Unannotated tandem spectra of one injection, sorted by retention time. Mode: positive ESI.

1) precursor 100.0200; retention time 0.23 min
#MZ|intensity
58.954|1.00
82.014|0.76
58.998|0.63
77.009|0.45
95.019|0.10
59.955|0.07
59.999|0.05
56.050|0.04
83.015|0.04
76.964|0.03
78.010|0.03

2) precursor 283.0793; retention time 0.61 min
#MZ|intensity
283.079|1.00
120.081|0.06
101.060|0.03
265.118|0.02
165.102|0.02
135.044|0.02
163.087|0.02
237.123|0.02
181.049|0.01
131.156|0.01
183.112|0.01
64.906|0.01
98.060|0.01
83.001|0.01
53.973|0.01

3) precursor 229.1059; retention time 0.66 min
#MZ|intensity
229.105|1.00
116.071|0.11
86.097|0.06
101.060|0.05
121.065|0.05
84.960|0.05
113.060|0.05
110.060|0.04
183.065|0.04
80.050|0.04
81.033|0.03
69.034|0.03
126.056|0.03
137.060|0.03
70.066|0.03
219.968|0.03
83.050|0.03

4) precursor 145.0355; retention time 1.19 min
#MZ|intensity
122.020|1.00
84.960|0.11
97.008|0.05
121.967|0.03
104.009|0.03

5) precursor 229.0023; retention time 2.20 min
#MZ|intensity
229.002|1.00
84.960|0.06
98.061|0.04
191.167|0.03
100.085|0.03

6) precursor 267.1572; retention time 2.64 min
#MZ|intensity
267.156|1.00
89.060|0.13
133.086|0.03
260.996|0.03

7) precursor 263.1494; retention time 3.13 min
#MZ|intensity
113.060|1.00
70.066|0.15
209.224|0.04
167.106|0.04

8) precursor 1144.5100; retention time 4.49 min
#MZ|intensity
155.071|1.00
141.055|0.19
99.044|0.17
173.081|0.16
95.049|0.11
111.044|0.11
159.065|0.10
109.029|0.08
127.076|0.08
81.034|0.08
205.107|0.05
125.060|0.05
113.060|0.05
85.029|0.04
127.039|0.03
71.050|0.03
191.090|0.03
185.082|0.03
97.028|0.03
75.045|0.02
156.074|0.02
960.422|0.02
283.028|0.02
1139.690|0.02
87.044|0.02
857.944|0.02
557.026|0.02
89.980|0.02

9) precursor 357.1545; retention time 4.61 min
#MZ|intensity
91.058|1.00
73.047|0.53
342.998|0.16
324.988|0.05
343.998|0.02
99.044|0.02
92.057|0.02

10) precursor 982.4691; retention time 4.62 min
#MZ|intensity
155.071|1.00
141.055|0.18
99.044|0.16
173.081|0.13
111.044|0.11
95.049|0.11
81.034|0.11
127.076|0.11
205.107|0.05
125.060|0.04
97.028|0.04
113.060|0.04
199.096|0.04
156.075|0.04
191.092|0.03
87.044|0.03
564.339|0.03
59.050|0.02

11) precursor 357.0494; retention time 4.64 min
#MZ|intensity
91.058|1.00
73.047|0.41
342.997|0.16
59.050|0.06
324.986|0.04
141.054|0.04
99.044|0.04
127.039|0.03
81.034|0.03
125.060|0.03
151.011|0.02
102.931|0.02

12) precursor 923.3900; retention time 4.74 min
#MZ|intensity
155.071|1.00
141.055|0.22
99.044|0.20
95.049|0.14
173.082|0.13
109.029|0.11
81.034|0.11
111.044|0.10
159.065|0.09
85.029|0.05
127.076|0.05
125.060|0.05
127.039|0.05
191.092|0.04
266.189|0.03
97.065|0.03
97.029|0.02
467.131|0.02
541.890|0.02
106.913|0.02
558.764|0.02
71.050|0.02

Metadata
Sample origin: Homo sapiens
Acquired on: Q Exactive
This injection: extract: 80% methanol; material: saliva; time: 16:00 h
Study: SEED - Saliva Dataset
Accession: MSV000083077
